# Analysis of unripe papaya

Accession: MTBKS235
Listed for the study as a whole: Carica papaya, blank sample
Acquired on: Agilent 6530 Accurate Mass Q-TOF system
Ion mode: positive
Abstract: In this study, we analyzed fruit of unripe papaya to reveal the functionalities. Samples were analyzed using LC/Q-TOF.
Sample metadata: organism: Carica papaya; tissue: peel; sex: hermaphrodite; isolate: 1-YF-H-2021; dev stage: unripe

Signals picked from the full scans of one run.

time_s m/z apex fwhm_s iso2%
2586 109.943 1.2e3 4 -
2586 181.986 1.3e3 20 -
2587 96.970 1.6e3 30 -
2587 185.093 1.4e3 5 -
2587 261.110 1.3e3 14 -
2587 146.977 1.2e3 6 -
2587 157.974 1.7e3 2 -
2587 115.951 1.3e3 2 -
2587 748.037 1.2e3 19 -
2588 114.962 1.2e3 3 -
2588 142.989 1.6e3 6 -
2589 185.097 1.3e3 1 -
2590 239.128 1.4e3 9 -
2590 84.956 1.4e3 2 -
2590 157.974 1.9e3 1 -
2590 274.274 1.4e3 8 -
2590 199.997 1.3e3 1 -
2592 99.929 2.2e3 3 -
2592 102.956 1.2e3 9 -
2592 121.967 2.4e3 21 -
2593 201.996 1.3e3 9 -
2593 157.977 1.9e3 5 -
2594 178.990 1.2e3 6 -
2594 113.955 2.8e3 7 -
2595 181.982 1.2e3 4 -
2596 125.971 1.6e3 5 -
2596 185.094 1.2e3 4 -
2596 287.892 1.2e3 4 -
2596 157.977 1.5e3 9 -
2596 408.307 1.2e3 8 -
2597 84.954 1.2e3 6 -
2599 98.013 1.4e3 11 -
2599 59.058 1.4e3 19 -
2599 287.887 1.2e3 2 -
2599 163.131 1.2e3 6 -
2600 239.126 1.2e3 3 -
2600 924.014 2.5e3 21 -
2602 125.973 1.2e3 1 -
2603 99.930 2.5e3 22 -
2603 142.959 1.9e3 3 -
2604 139.976 1.8e3 1 -
2604 112.962 1.3e3 2 -
2605 98.011 1.3e3 1 -
2606 142.961 2.2e3 6 -
2606 114.979 1.3e3 1 -
2606 130.158 1.2e3 2 -
2607 139.977 2.1e3 4 -
2608 138.976 2.0e3 9 -
2609 239.129 1.2e3 8 -
2610 274.274 1.2e3 1 -
2610 100.955 2.2e3 4 -
2610 96.969 1.2e3 4 -
2611 172.958 1.4e3 2 -
2611 287.887 1.8e3 3 -
2611 100.930 1.2e3 2 -
2612 186.980 1.2e3 5 -
2612 138.978 1.7e3 3 -
2612 287.890 1.6e3 13 -
2613 142.961 1.8e3 3 -
2613 142.055 1.2e3 4 -
2613 100.951 1.8e3 1 -
2613 287.888 1.8e3 10 -
2615 105.954 2.1e3 62 -
2615 145.954 1.3e3 4 -
2615 112.957 1.2e3 3 -
2615 142.963 1.6e3 2 -
2615 172.962 1.3e3 7 -
2615 100.954 1.7e3 4 -
2616 123.966 1.5e3 18 -
2616 138.976 1.5e3 11 -
2617 223.989 1.6e3 2 -
2617 246.862 2.1e3 22 -
2617 114.982 1.7e3 12 -
2618 200.001 2.0e3 4 -
2618 146.980 1.5e3 30 -
2618 186.978 1.4e3 3 -
2619 100.957 1.7e3 2 -
2620 115.934 1.3e3 11 -
2620 114.983 1.3e3 3 -
2621 112.959 1.2e3 7 -
2622 139.972 1.8e3 7 -
2623 125.965 1.9e3 3 -
2624 246.862 1.8e3 11 -
2624 287.888 1.8e3 29 -
2624 100.955 1.5e3 2 -
2624 96.962 1.2e3 16 -
2624 99.928 2.1e3 10 -
2625 142.964 1.7e3 1 -
2625 100.950 1.6e3 6 -
2626 114.979 1.5e3 8 -
2627 142.964 2.0e3 8 -
2628 125.969 1.6e3 5 -
2629 105.954 2.1e3 36 -
2629 223.988 1.4e3 17 -
2632 131.930 2.5e3 67 -
2632 128.956 1.7e3 2 -
2633 114.982 1.4e3 7 -
2633 142.053 1.2e3 3 -
2634 694.140 1.3e3 20 -
2635 172.965 1.2e3 1 -
